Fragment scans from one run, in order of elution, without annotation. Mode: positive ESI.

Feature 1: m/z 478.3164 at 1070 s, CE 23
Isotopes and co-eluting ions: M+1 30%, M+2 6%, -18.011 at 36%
[51.541, 660]
[51.805, 511]
[62.194, 555]
[63.455, 535]
[79.483, 494]
[82.601, 499]
[106.509, 522]
[108.472, 487]
[108.527, 483]
[125.060, 475]
[147.752, 515]
[160.249, 489]
[202.066, 1000]
[386.554, 595]

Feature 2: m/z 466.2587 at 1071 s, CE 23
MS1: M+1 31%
[107.967, 736]
[139.033, 378]
[162.847, 328]
[332.092, 367]
[344.954, 431]
[381.168, 1000]
[466.263, 373]

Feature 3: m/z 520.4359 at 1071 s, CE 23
[59.947, 451]
[76.028, 556]
[144.016, 493]
[202.089, 1000]
[276.806, 518]
[339.254, 470]
[409.983, 577]
[514.903, 483]

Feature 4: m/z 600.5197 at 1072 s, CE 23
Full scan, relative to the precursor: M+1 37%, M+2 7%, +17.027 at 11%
[88.101, 695]
[133.086, 1000]
[354.011, 876]
[354.040, 736]

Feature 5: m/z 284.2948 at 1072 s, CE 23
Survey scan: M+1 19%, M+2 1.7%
[284.295, 1000]

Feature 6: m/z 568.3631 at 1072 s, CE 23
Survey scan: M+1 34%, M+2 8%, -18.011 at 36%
[116.874, 197]
[299.841, 183]
[483.271, 1000]

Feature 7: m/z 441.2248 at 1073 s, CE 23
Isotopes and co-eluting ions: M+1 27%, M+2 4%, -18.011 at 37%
[441.191, 43]
[441.224, 1000]
[441.298, 53]

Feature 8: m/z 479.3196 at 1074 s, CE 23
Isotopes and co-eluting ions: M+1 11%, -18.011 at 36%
[141.056, 524]
[160.931, 534]
[181.800, 531]
[198.205, 509]
[202.066, 1000]
[243.280, 521]
[289.870, 462]
[358.369, 481]
[401.652, 523]
[431.458, 585]
[457.759, 535]

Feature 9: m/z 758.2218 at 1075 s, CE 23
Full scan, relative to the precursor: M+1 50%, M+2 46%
[92.038, 34]
[145.029, 37]
[149.045, 144]
[167.056, 72]
[181.881, 34]
[184.073, 67]
[196.123, 36]
[202.089, 69]
[221.085, 146]
[223.065, 50]
[225.043, 128]
[239.095, 191]
[281.051, 292]
[295.104, 87]
[299.062, 1000]
[341.019, 97]
[344.406, 37]
[355.070, 398]
[359.029, 330]
[415.037, 483]
[429.089, 638]
[430.092, 55]
[463.793, 34]
[475.005, 62]
[503.107, 584]
[737.732, 41]
[758.225, 102]

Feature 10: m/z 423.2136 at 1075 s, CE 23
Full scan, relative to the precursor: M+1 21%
[89.060, 13]
[96.030, 8]
[133.086, 11]
[172.157, 9]
[221.179, 8]
[300.094, 8]
[321.974, 8]
[382.373, 8]
[405.124, 8]
[423.214, 1000]

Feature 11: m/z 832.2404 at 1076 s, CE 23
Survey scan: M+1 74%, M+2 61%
[142.953, 80]
[167.056, 69]
[202.089, 130]
[221.085, 156]
[239.095, 154]
[278.033, 70]
[281.051, 176]
[299.062, 409]
[355.070, 1000]
[415.036, 162]
[429.089, 207]
[525.420, 83]
[744.873, 78]
[766.202, 78]

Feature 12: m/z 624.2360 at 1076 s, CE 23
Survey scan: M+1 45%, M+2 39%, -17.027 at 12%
[101.126, 573]
[217.244, 572]
[239.095, 576]
[295.103, 869]
[369.122, 1000]
[487.590, 522]
[590.542, 547]

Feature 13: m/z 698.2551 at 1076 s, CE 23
[92.034, 102]
[102.128, 1000]
[117.850, 122]
[202.089, 181]
[221.084, 147]
[239.095, 113]
[295.104, 116]
[295.290, 117]
[299.064, 141]
[367.050, 111]
[369.122, 460]
[397.331, 205]
[425.133, 107]
[432.104, 102]
[463.993, 105]
[481.425, 110]
[509.457, 292]
[537.490, 222]

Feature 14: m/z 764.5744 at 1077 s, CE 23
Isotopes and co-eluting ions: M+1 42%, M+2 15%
[85.101, 50]
[101.982, 44]
[102.128, 1000]
[180.900, 44]
[398.267, 39]
[607.389, 129]
[663.451, 208]

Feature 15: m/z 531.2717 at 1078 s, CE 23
[60.051, 24]
[62.889, 25]
[85.902, 25]
[105.000, 26]
[130.140, 27]
[202.066, 48]
[252.990, 24]
[348.400, 26]
[361.684, 23]
[446.845, 24]
[471.399, 25]
[531.272, 1000]

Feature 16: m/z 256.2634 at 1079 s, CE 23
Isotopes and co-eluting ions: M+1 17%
[256.186, 8]
[256.263, 1000]

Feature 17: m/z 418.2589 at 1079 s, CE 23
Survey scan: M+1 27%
[64.008, 920]
[68.080, 859]
[81.939, 876]
[104.101, 936]
[119.989, 890]
[167.114, 973]
[188.155, 890]
[313.672, 1000]

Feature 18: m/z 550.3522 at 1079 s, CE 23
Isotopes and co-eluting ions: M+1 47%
[75.034, 519]
[83.520, 507]
[118.821, 501]
[187.277, 607]
[202.066, 1000]

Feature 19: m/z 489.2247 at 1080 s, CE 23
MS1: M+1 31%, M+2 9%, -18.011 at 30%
[219.865, 6]
[247.272, 6]
[377.188, 7]
[389.057, 5]
[400.987, 7]
[408.316, 6]
[433.251, 9]
[443.493, 5]
[489.224, 1000]

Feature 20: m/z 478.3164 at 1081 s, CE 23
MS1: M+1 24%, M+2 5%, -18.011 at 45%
[209.162, 1000]
[263.848, 980]
[289.893, 976]
[313.008, 960]

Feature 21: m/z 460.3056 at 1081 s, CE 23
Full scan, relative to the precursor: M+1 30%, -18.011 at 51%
[54.994, 971]
[55.973, 889]
[78.055, 785]
[179.095, 996]
[277.877, 808]
[299.711, 883]
[315.137, 856]
[320.095, 830]
[375.088, 961]
[415.473, 908]
[431.039, 1000]
[436.888, 907]

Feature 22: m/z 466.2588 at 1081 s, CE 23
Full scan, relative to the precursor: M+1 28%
[56.922, 394]
[90.863, 381]
[99.891, 343]
[107.967, 612]
[251.770, 320]
[269.963, 353]
[381.167, 1000]

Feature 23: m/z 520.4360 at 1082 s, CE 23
[59.198, 763]
[60.550, 731]
[75.697, 700]
[78.611, 1000]
[95.394, 704]
[98.249, 812]
[120.502, 826]
[122.799, 772]
[138.451, 947]
[162.343, 708]
[179.990, 752]
[187.589, 727]
[215.487, 767]
[338.456, 779]
[395.113, 847]

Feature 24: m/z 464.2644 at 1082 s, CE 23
[51.913, 931]
[89.018, 860]
[166.159, 867]
[301.953, 866]
[305.331, 940]
[342.027, 1000]
[447.688, 987]
[453.841, 869]

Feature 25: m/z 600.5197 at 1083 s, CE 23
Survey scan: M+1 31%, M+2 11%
[77.881, 918]
[342.130, 985]
[415.253, 1000]

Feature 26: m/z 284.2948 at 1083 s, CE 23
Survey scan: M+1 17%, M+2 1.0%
[284.295, 1000]

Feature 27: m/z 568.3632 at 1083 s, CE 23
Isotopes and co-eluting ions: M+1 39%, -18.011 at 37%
[65.988, 180]
[66.074, 197]
[80.948, 194]
[175.901, 186]
[308.119, 199]
[335.243, 225]
[368.905, 188]
[483.272, 1000]

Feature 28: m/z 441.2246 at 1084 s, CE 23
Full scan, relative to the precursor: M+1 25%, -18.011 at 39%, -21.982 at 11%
[441.191, 45]
[441.224, 1000]
[441.298, 49]

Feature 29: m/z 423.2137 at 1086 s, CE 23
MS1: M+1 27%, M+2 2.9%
[89.060, 18]
[90.960, 8]
[92.099, 8]
[117.069, 9]
[133.086, 12]
[217.274, 8]
[264.122, 9]
[333.659, 8]
[339.155, 8]
[423.214, 1000]

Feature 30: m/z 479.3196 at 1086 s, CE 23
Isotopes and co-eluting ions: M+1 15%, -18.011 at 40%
[85.966, 917]
[116.129, 791]
[118.852, 771]
[127.890, 712]
[260.244, 1000]
[335.824, 875]

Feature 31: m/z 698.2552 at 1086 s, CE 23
[102.128, 1000]
[134.932, 136]
[220.964, 125]
[221.085, 370]
[225.043, 175]
[239.095, 221]
[261.787, 170]
[295.103, 387]
[369.122, 347]
[397.331, 353]
[481.426, 249]
[509.456, 321]
[537.488, 313]

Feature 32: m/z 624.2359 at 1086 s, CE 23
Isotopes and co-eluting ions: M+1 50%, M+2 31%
[89.124, 962]
[143.973, 835]
[205.777, 781]
[221.084, 858]
[362.088, 862]
[369.122, 911]
[432.781, 1000]
[621.557, 937]

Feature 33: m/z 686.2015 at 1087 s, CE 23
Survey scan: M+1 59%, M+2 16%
[89.060, 50]
[92.972, 66]
[116.892, 56]
[139.082, 52]
[200.934, 62]
[202.066, 109]
[221.085, 96]
[239.095, 170]
[299.062, 99]
[341.019, 59]
[355.070, 371]
[356.071, 210]
[357.067, 330]
[357.817, 53]
[359.029, 236]
[360.029, 102]
[361.026, 251]
[429.089, 510]
[430.089, 491]
[431.086, 1000]
[435.658, 58]
[491.054, 93]
[496.901, 60]
[662.949, 61]
[686.204, 197]

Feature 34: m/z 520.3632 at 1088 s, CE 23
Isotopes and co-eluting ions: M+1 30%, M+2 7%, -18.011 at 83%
[57.403, 873]
[60.473, 890]
[65.385, 1000]
[77.096, 807]
[84.642, 979]
[85.802, 828]
[94.097, 793]
[127.202, 998]
[145.482, 879]
[172.296, 874]
[310.514, 919]

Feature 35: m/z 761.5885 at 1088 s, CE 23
[104.089, 112]
[184.073, 1000]
[185.077, 120]
[222.086, 107]
[239.096, 155]
[281.052, 123]
[299.062, 178]
[300.063, 294]
[301.059, 138]
[302.059, 208]
[355.070, 134]
[357.068, 143]
[360.033, 129]
[361.027, 198]
[417.034, 180]
[418.036, 133]
[430.088, 118]
[431.086, 218]
[432.090, 146]
[505.108, 193]
[506.106, 147]
[595.326, 112]
[761.588, 333]

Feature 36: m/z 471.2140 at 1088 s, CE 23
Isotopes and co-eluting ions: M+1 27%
[89.059, 28]
[153.983, 21]
[242.113, 22]
[471.214, 1000]

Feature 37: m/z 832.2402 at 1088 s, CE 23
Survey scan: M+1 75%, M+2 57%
[104.101, 56]
[106.871, 67]
[149.045, 90]
[167.055, 74]
[221.085, 154]
[225.044, 84]
[239.095, 126]
[281.052, 125]
[288.719, 67]
[299.062, 300]
[313.824, 66]
[336.206, 70]
[355.070, 1000]
[359.029, 75]
[415.037, 138]
[429.089, 197]
[495.554, 70]
[503.105, 91]
[577.125, 102]

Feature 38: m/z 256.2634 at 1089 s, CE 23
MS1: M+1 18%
[256.186, 9]
[256.263, 1000]

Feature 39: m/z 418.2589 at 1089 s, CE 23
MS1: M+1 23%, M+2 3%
[139.024, 669]
[201.046, 736]
[202.066, 1000]
[287.271, 753]

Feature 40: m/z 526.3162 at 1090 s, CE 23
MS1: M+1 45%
[56.900, 122]
[79.897, 102]
[90.891, 120]
[107.967, 263]
[202.089, 212]
[300.806, 149]
[327.201, 377]
[425.291, 129]
[441.224, 1000]
[447.396, 117]

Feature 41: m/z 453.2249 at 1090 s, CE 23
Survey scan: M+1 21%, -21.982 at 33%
[57.070, 36]
[81.070, 42]
[109.101, 33]
[127.112, 29]
[133.086, 34]
[183.174, 38]
[387.307, 25]
[453.224, 1000]

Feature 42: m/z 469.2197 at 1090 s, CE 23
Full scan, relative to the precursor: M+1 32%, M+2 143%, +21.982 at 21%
[89.868, 22]
[149.851, 23]
[185.877, 26]
[202.066, 49]
[412.927, 24]
[469.219, 1000]

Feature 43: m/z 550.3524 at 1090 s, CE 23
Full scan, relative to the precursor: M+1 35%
[59.948, 895]
[94.054, 937]
[393.955, 984]
[395.246, 1000]

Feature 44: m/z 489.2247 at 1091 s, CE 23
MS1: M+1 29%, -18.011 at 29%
[259.124, 6]
[377.187, 12]
[400.985, 6]
[433.250, 12]
[489.224, 1000]

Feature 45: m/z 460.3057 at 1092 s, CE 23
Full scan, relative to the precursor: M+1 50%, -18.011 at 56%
[78.972, 956]
[104.079, 977]
[116.852, 845]
[170.799, 959]
[225.830, 951]
[236.301, 971]
[422.923, 1000]
[460.310, 990]

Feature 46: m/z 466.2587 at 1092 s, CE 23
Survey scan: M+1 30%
[107.967, 674]
[178.003, 442]
[249.149, 473]
[313.239, 500]
[378.408, 520]
[381.167, 1000]

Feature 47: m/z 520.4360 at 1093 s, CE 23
[82.083, 617]
[202.066, 1000]
[222.257, 739]
[299.060, 546]
[309.322, 593]

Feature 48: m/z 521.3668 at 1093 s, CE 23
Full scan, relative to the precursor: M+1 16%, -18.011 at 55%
[90.977, 1000]
[92.993, 798]
[117.081, 755]
[136.931, 917]
[285.864, 757]
[430.695, 777]
[450.354, 752]

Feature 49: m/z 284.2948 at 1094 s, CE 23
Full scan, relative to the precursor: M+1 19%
[284.295, 1000]

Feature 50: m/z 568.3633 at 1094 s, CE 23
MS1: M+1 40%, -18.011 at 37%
[68.891, 183]
[70.969, 167]
[133.970, 172]
[138.911, 160]
[202.066, 309]
[282.982, 168]
[483.271, 1000]

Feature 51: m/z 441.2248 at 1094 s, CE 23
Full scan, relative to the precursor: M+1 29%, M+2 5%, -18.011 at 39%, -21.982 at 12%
[202.066, 6]
[441.224, 1000]

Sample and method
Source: Homo sapiens
MS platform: Thermo Orbitrap Exploris 240
Treatment: mock infection
Material: cultured fibroblast cells
Time: 72 hours post infection
Strain: HFF-hTERT fibroblasts
Sample: infection status: Uninfected
Dataset: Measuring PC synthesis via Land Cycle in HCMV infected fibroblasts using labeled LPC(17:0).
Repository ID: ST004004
